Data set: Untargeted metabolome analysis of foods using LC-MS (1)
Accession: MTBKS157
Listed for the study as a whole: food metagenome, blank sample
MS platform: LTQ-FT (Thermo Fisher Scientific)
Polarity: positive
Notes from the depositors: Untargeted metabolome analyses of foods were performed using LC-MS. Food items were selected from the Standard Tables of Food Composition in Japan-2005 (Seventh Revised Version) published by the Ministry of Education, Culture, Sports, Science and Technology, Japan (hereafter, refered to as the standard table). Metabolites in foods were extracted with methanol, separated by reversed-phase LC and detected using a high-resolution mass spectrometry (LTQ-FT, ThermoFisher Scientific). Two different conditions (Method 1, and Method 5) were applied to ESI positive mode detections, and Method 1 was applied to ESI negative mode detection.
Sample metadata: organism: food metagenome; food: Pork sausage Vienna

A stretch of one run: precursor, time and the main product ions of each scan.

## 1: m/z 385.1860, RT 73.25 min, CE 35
272.2365;100.0,325.2421;1.2.

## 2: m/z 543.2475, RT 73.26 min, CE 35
199.0800;2.3,258.9579;3.0,273.2876;9.9,274.1396;7.2,391.2375;2.3,409.6906;12.3,417.2191;10.9,418.6760;100.0,419.3779;29.8,419.9803;8.5,429.2961;3.5,430.4670;2.4,432.0897;10.6,433.9536;7.3,471.4398;2.1,487.2203;3.2,501.7464;4.5,502.3550;3.1,503.0408;3.0,517.5658;2.9,526.1268;2.8,527.2444;18.1.

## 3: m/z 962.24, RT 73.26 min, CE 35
690.2214;81.4,768.2719;100.0.

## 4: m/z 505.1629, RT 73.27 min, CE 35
253.1046;100.0,307.0564;1.1,375.3039;1.2.

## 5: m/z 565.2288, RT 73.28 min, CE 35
294.1448;100.0,334.2156;1.2.

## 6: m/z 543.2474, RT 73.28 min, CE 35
201.1224;5.1,202.1445;4.9,272.2305;39.2,273.1716;72.9,274.1057;54.3,333.1129;5.1,337.4037;7.8,401.1959;5.8,409.4468;43.2,419.3563;100.0,423.0188;5.7,428.9755;8.6,430.2943;5.4,439.2258;7.0,456.1561;3.9,474.3983;5.6,485.1004;4.2,494.6984;4.3,513.3474;7.8,521.4504;3.9,526.9435;11.4,527.7657;6.9.

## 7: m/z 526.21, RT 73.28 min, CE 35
235.9710;2.5,273.2289;3.4,274.2099;3.5,357.2454;5.0,384.2739;2.5,399.6909;100.0,400.4119;82.4,408.3936;11.9,409.0704;6.3,409.7425;7.6,412.2237;5.2,414.2459;5.9,418.9431;2.6,419.9752;5.1,426.0334;2.4,452.2462;3.5,479.9626;5.5,491.1415;2.7,494.3314;2.6,498.1920;2.4,508.2994;7.7,510.2660;9.2.

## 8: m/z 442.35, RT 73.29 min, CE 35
133.0444;5.4,139.0208;8.4,144.1440;6.3,144.9361;47.7,147.1547;6.2,150.9158;7.8,161.1754;8.5,163.0517;6.3,165.1620;5.4,189.1521;6.2,193.2440;5.2,221.1651;46.4,239.0381;100.0,263.3060;34.0,269.0574;4.7,329.3255;4.2,365.2446;17.4,367.8185;5.4,383.2792;55.5,397.8506;4.2,401.3107;5.7,427.3086;6.4.

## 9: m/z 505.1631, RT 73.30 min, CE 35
253.0632;100.0,267.1411;16.5,270.1060;16.7,285.0020;7.4,296.1938;2.5,321.1530;3.1,384.0168;9.4,415.2186;8.5,445.3693;4.0,459.2430;8.0,461.3674;12.1,462.7361;11.1,467.2266;8.5,469.1641;3.5,475.3695;8.6,476.8839;7.6,488.1690;7.5,489.9380;3.2,496.3852;7.4.

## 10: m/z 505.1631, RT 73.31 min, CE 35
130.1513;1.9,247.8593;2.5,253.1218;74.6,254.1452;100.0,297.3259;4.7,308.2699;2.2,344.3491;4.0,352.2414;6.1,371.0324;3.2,380.2049;2.0,432.0510;2.4,445.0911;5.0,446.1142;3.6,448.4504;6.4,449.4312;3.2,463.4516;3.0,474.2181;4.9,478.3241;1.9,488.4269;8.8,489.0584;5.7,491.2993;3.5,498.0711;3.7.

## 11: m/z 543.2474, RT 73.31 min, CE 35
201.0651;7.1,272.2169;75.5,273.1662;100.0,274.1548;78.5,297.0340;1.3,364.8640;2.6,409.6711;5.6,418.9813;94.2,419.8154;13.3,428.7985;4.7,432.1374;2.1,481.0291;1.5,517.6036;1.1,527.2776;5.0,531.2862;1.4,536.4673;2.1.

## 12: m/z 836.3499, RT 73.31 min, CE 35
381.4255;23.0,444.4795;20.6,489.2438;21.7,569.1624;22.8,584.3077;98.1,601.4159;20.1,611.6384;12.3,655.1115;14.9,677.4803;17.4,682.3763;46.8,695.4191;36.3,705.5530;26.1,713.4843;20.2,717.4027;20.8,736.6533;19.3,751.4651;22.8,774.8257;39.2,779.1951;18.5,790.0432;13.9,801.5258;14.9,817.4921;100.0,820.6180;17.6.
